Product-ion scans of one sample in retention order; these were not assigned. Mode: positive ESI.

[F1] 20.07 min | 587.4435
200.843 ... 1000
71.889 ... 996
307.718 ... 968
185.142 ... 826
55.040 ... 822

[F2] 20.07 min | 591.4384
545.471 ... 1000
110.036 ... 832
95.086 ... 824
419.043 ... 820
145.145 ... 807
300.908 ... 718
120.109 ... 715
405.877 ... 707
545.947 ... 688

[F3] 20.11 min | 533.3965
263.163 ... 1000
55.019 ... 602
57.071 ... 412
143.016 ... 358
115.022 ... 230
498.074 ... 226
363.230 ... 211
235.964 ... 184
68.892 ... 180
289.204 ... 178
144.883 ... 169
101.965 ... 160

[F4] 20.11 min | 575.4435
95.086 ... 1000
261.304 ... 696
335.782 ... 657
313.255 ... 641
457.083 ... 640
488.518 ... 574
220.766 ... 538
50.947 ... 521
270.259 ... 520
83.087 ... 508

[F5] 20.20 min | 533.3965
263.163 ... 1000
55.019 ... 635
73.029 ... 572
57.071 ... 561
89.006 ... 419
329.238 ... 411
67.994 ... 329

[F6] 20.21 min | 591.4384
95.086 ... 1000
57.070 ... 619
267.091 ... 592
71.086 ... 576
259.090 ... 543
344.019 ... 530
285.754 ... 520
153.871 ... 503
307.247 ... 481

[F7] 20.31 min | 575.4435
95.086 ... 1000
207.100 ... 764
81.071 ... 728
161.132 ... 707
545.936 ... 557
109.102 ... 539
102.049 ... 519
97.904 ... 504
214.188 ... 503
92.107 ... 483

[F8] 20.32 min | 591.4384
69.071 ... 1000
95.086 ... 918
81.070 ... 807
71.086 ... 628
57.071 ... 625
67.055 ... 538
496.326 ... 531
507.010 ... 511
261.740 ... 457
355.728 ... 454
86.117 ... 452
178.164 ... 437
373.164 ... 432
196.988 ... 423
273.326 ... 416

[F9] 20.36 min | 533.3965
263.164 ... 1000
55.019 ... 666
57.071 ... 632
143.016 ... 610
208.837 ... 386
107.049 ... 324
251.014 ... 314
73.029 ... 313
57.082 ... 307
106.944 ... 299
56.915 ... 292
315.299 ... 278

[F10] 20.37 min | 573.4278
205.084 ... 1000
357.776 ... 678
67.055 ... 622
214.085 ... 579
287.337 ... 531

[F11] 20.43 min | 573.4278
205.084 ... 1000
95.086 ... 800
353.022 ... 650
71.086 ... 613
494.145 ... 613
312.755 ... 601
147.808 ... 552
66.945 ... 550

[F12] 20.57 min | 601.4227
89.060 ... 1000
57.071 ... 889
67.055 ... 814
468.515 ... 792
113.086 ... 778

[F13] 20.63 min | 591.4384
71.086 ... 1000
81.070 ... 925
69.071 ... 849
95.086 ... 733
89.060 ... 682
181.143 ... 564
219.004 ... 544

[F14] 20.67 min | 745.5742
184.073 ... 1000
86.097 ... 268
125.000 ... 188
185.077 ... 61
60.082 ... 52
377.227 ... 32
81.071 ... 30

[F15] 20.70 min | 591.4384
95.086 ... 1000
57.071 ... 996
547.732 ... 916
69.071 ... 849
81.071 ... 781
64.047 ... 634

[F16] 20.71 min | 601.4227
57.071 ... 1000
89.060 ... 822
259.244 ... 604
271.883 ... 573
81.071 ... 523
133.122 ... 452
590.119 ... 448

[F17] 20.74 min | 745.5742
184.073 ... 1000
86.097 ... 316
125.000 ... 140
185.077 ... 82
60.082 ... 73
377.227 ... 52
376.218 ... 37
67.055 ... 32

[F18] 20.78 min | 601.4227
57.071 ... 1000
180.161 ... 849
479.103 ... 836
67.055 ... 821
466.794 ... 791
443.156 ... 751
135.174 ... 735
79.059 ... 725

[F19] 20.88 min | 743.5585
375.214 ... 1000
743.558 ... 166
357.204 ... 122
147.117 ... 58
95.086 ... 57
81.070 ... 44
227.818 ... 43
67.055 ... 41
400.163 ... 34
179.068 ... 32
93.071 ... 31

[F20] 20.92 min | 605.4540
57.071 ... 1000
95.086 ... 698
105.099 ... 610
502.172 ... 575
71.086 ... 567
371.171 ... 548
69.888 ... 522
102.953 ... 511
210.918 ... 489

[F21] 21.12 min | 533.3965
164.115 ... 1000
57.071 ... 843
55.019 ... 810
163.111 ... 792
310.812 ... 573
263.164 ... 523
141.919 ... 505
197.933 ... 436
130.024 ... 420
271.159 ... 414
80.956 ... 382

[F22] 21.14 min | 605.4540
517.465 ... 1000
95.087 ... 649
109.102 ... 644
71.086 ... 599
69.071 ... 594
579.260 ... 580
244.190 ... 569
445.695 ... 519
121.906 ... 504

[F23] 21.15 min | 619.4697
81.070 ... 1000
95.086 ... 867
590.096 ... 808
276.073 ... 678
63.041 ... 603

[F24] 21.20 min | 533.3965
57.071 ... 1000
263.162 ... 270
164.115 ... 173
179.106 ... 170
55.019 ... 167
240.969 ... 128
163.112 ... 123
150.873 ... 111
150.991 ... 107
270.137 ... 106

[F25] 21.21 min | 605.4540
57.071 ... 1000
69.071 ... 681
95.086 ... 587
517.456 ... 449
345.331 ... 377
71.086 ... 362
126.061 ... 361
155.132 ... 357
81.071 ... 353
397.179 ... 351
97.102 ... 330
70.027 ... 326
83.087 ... 319

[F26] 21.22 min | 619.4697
95.086 ... 1000
83.087 ... 552
57.071 ... 536
133.001 ... 506
312.907 ... 455
227.828 ... 454

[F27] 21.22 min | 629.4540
227.201 ... 1000
57.071 ... 815
265.041 ... 759
162.034 ... 709
409.097 ... 702

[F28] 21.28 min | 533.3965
57.071 ... 1000
179.107 ... 267
255.947 ... 76
107.050 ... 75
267.329 ... 73

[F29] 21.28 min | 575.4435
81.071 ... 1000
95.086 ... 710
57.071 ... 697
67.055 ... 436
83.086 ... 420
55.055 ... 346
69.071 ... 346
310.127 ... 344
75.094 ... 331
270.319 ... 308
262.254 ... 295
116.156 ... 278
118.951 ... 271
93.070 ... 269
109.102 ... 267

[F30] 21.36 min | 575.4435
95.086 ... 1000
185.150 ... 645
221.120 ... 616
71.086 ... 580
89.061 ... 578
325.851 ... 542
82.946 ... 511
125.997 ... 503

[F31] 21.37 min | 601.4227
95.086 ... 1000
81.070 ... 842
67.055 ... 614
121.101 ... 538
107.086 ... 384
89.060 ... 380
444.907 ... 356
113.949 ... 342
79.055 ... 334

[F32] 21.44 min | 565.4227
282.279 ... 1000
310.310 ... 969
281.295 ... 171
309.326 ... 143
299.307 ... 43
327.336 ... 35

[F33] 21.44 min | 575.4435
69.071 ... 1000
95.086 ... 626
81.071 ... 532
268.064 ... 497
135.116 ... 457
180.964 ... 453
304.675 ... 444
93.070 ... 418

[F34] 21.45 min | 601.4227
233.115 ... 1000
95.086 ... 796
89.060 ... 521
69.071 ... 517
109.101 ... 441
145.193 ... 430
57.071 ... 419
121.102 ... 408
382.144 ... 382
563.589 ... 350
494.959 ... 350
101.023 ... 308

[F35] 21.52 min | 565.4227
282.279 ... 1000
310.310 ... 995
309.326 ... 165
281.295 ... 161
299.307 ... 41
327.336 ... 31

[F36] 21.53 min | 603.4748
69.071 ... 1000
67.055 ... 899
81.071 ... 871
83.086 ... 626
508.363 ... 554
102.030 ... 546
320.779 ... 533
95.086 ... 525
135.116 ... 513
124.837 ... 477

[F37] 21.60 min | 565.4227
310.310 ... 1000
282.279 ... 874
281.295 ... 145
309.326 ... 141
299.304 ... 52
57.071 ... 43
71.086 ... 38

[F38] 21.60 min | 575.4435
81.071 ... 1000
67.055 ... 925
109.102 ... 767
137.179 ... 586
560.253 ... 571

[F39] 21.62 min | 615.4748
335.152 ... 1000
84.912 ... 615
353.163 ... 445
247.129 ... 135
87.942 ... 110
56.050 ... 109
311.177 ... 108
358.170 ... 101

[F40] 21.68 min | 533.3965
107.050 ... 1000
108.053 ... 483
149.060 ... 291
150.063 ... 180
57.071 ... 137
163.112 ... 97
164.115 ... 75
71.086 ... 69
109.055 ... 55
151.065 ... 51
121.065 ... 49
85.102 ... 36
58.074 ... 34

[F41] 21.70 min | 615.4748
335.153 ... 1000
84.912 ... 637
353.164 ... 351
89.060 ... 206
332.168 ... 154
148.133 ... 119
76.070 ... 107

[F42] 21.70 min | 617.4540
86.097 ... 1000
86.909 ... 98
87.100 ... 64
124.913 ... 60
164.187 ... 59
88.937 ... 57
64.928 ... 51

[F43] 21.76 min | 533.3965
107.050 ... 1000
108.053 ... 462
149.060 ... 235
57.071 ... 187
150.063 ... 177
164.115 ... 95
163.112 ... 91
71.086 ... 54
109.055 ... 51
121.065 ... 38
58.074 ... 34

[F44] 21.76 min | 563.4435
57.071 ... 1000
386.838 ... 507
460.048 ... 506
121.102 ... 503
407.009 ... 488
55.055 ... 481
276.300 ... 479
209.117 ... 471
74.942 ... 469
412.366 ... 467
233.928 ... 463
266.708 ... 450
293.995 ... 434
50.965 ... 409

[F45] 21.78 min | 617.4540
86.097 ... 1000
86.909 ... 200
87.100 ... 109
170.991 ... 94
236.255 ... 93
63.015 ... 87
52.932 ... 82

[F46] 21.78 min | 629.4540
89.060 ... 1000
161.103 ... 809
337.688 ... 748
112.977 ... 722
154.139 ... 716
81.091 ... 690

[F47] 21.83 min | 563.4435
209.117 ... 1000
57.071 ... 675
69.071 ... 598
95.086 ... 567
71.086 ... 375
109.101 ... 348
256.008 ... 309
181.049 ... 291

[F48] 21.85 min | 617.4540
86.097 ... 1000
57.071 ... 725
86.909 ... 502
140.005 ... 478
101.124 ... 437
55.022 ... 426
60.983 ... 423

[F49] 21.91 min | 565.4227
282.277 ... 1000
310.310 ... 945
71.086 ... 346
81.071 ... 276
362.083 ... 245
105.036 ... 205
57.071 ... 203

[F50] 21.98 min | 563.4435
57.071 ... 1000
107.050 ... 905
95.086 ... 639
209.117 ... 631
81.071 ... 607
71.086 ... 500
451.835 ... 434
89.061 ... 417
177.161 ... 393
82.878 ... 388
140.825 ... 385
77.883 ... 368

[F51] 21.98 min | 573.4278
71.380 ... 1000
97.703 ... 126
97.710 ... 106
95.086 ... 81
495.788 ... 58
109.796 ... 55
205.648 ... 54
64.890 ... 53

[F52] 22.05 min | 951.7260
71.395 ... 1000
97.705 ... 186
99.155 ... 67
140.218 ... 67
86.430 ... 53
177.730 ... 52

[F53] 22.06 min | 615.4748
89.060 ... 1000
57.071 ... 868
95.086 ... 732
71.086 ... 670
84.912 ... 602
83.086 ... 531
81.071 ... 504
73.029 ... 455
100.898 ... 417
247.129 ... 408
130.880 ... 401
294.140 ... 399
115.949 ... 397

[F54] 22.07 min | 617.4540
339.288 ... 1000
95.086 ... 955
313.274 ... 895
81.070 ... 869
57.071 ... 818
69.071 ... 813
109.101 ... 711
83.086 ... 645
71.086 ... 551
86.098 ... 532
67.055 ... 465
79.056 ... 422
107.086 ... 383

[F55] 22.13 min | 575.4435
567.271 ... 1000
109.101 ... 979
474.223 ... 921
115.025 ... 909
126.014 ... 822
70.952 ... 805
351.752 ... 805
310.170 ... 788
203.069 ... 776
85.020 ... 769
52.064 ... 716

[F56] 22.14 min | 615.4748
89.060 ... 1000
84.912 ... 500
598.192 ... 437
318.777 ... 400
177.847 ... 391

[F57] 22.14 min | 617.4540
313.272 ... 1000
83.086 ... 687
406.396 ... 672

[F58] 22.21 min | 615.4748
89.060 ... 1000
335.153 ... 538
81.070 ... 518
88.916 ... 476
371.102 ... 468
102.010 ... 466
61.083 ... 456
179.211 ... 439
234.955 ... 434

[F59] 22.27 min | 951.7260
86.097 ... 1000
71.086 ... 980
81.071 ... 969
95.086 ... 884
227.201 ... 827
951.726 ... 808
67.055 ... 721
669.462 ... 707
690.832 ... 666
507.914 ... 666
478.112 ... 636
125.840 ... 631
69.034 ... 595
140.927 ... 561
123.080 ... 551
492.878 ... 544
139.962 ... 503

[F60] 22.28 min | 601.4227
71.346 ... 1000
97.705 ... 235
71.341 ... 210
89.060 ... 92
68.301 ... 70
319.501 ... 68
105.659 ... 68
143.257 ... 68
159.495 ... 66
305.711 ... 65
93.653 ... 62
111.356 ... 60
73.294 ... 60
253.963 ... 55

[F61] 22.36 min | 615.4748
89.060 ... 1000
613.849 ... 583
490.005 ... 517
88.084 ... 446
84.912 ... 445

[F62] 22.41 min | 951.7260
81.071 ... 1000
95.086 ... 695
83.086 ... 599
86.097 ... 501
227.198 ... 483
89.060 ... 436
78.085 ... 382

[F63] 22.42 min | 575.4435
95.086 ... 1000
479.501 ... 898
201.069 ... 885
263.861 ... 815
117.934 ... 793

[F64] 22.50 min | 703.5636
335.219 ... 1000
703.565 ... 188
95.086 ... 80
184.073 ... 58
147.117 ... 56
228.077 ... 50
161.133 ... 49
57.071 ... 49
317.209 ... 40
69.071 ... 37
109.102 ... 36
81.071 ... 34

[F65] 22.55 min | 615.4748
89.061 ... 1000
95.086 ... 464
585.522 ... 452
145.103 ... 444
69.986 ... 444
62.048 ... 435
224.814 ... 434
272.084 ... 413
139.005 ... 408
293.972 ... 408
179.845 ... 404

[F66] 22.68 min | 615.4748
89.060 ... 1000
141.138 ... 427
379.710 ... 426
135.829 ... 395
120.972 ... 369

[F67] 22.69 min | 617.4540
86.097 ... 1000
57.071 ... 474
240.061 ... 400
345.323 ... 387
89.060 ... 376
313.022 ... 373
109.993 ... 366

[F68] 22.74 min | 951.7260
81.071 ... 1000
375.215 ... 780
67.055 ... 702
95.086 ... 562
135.117 ... 507
476.315 ... 476
126.902 ... 414

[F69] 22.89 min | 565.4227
282.278 ... 1000
95.086 ... 831
69.071 ... 695
71.086 ... 658
109.101 ... 653
310.310 ... 644
83.086 ... 546
147.092 ... 545
118.884 ... 468

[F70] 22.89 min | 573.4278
95.086 ... 1000
90.977 ... 919
100.859 ... 825
219.947 ... 813
57.071 ... 787

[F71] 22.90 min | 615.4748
89.060 ... 1000
57.071 ... 787
494.406 ... 558
274.189 ... 534
145.930 ... 518

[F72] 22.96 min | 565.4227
310.310 ... 1000
282.280 ... 640
69.071 ... 627
81.071 ... 623
95.086 ... 601
263.094 ... 479
109.101 ... 450
83.086 ... 414
71.086 ... 403
327.300 ... 371

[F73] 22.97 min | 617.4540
86.097 ... 1000
263.256 ... 694
69.070 ... 626
262.251 ... 551
378.457 ... 537
236.744 ... 533
163.934 ... 531

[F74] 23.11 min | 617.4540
86.097 ... 1000
249.264 ... 647
81.071 ... 587
69.071 ... 524
369.213 ... 506
132.978 ... 503
485.909 ... 500
101.958 ... 475

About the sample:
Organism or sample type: Homo sapiens
Mass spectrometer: Q Exactive Plus
Material: blood plasma
Extract: MTBE/methanol
Data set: Epilipidomics platform for holistic profiling of oxidized complex lipids in blood plasma of obese individuals
MassIVE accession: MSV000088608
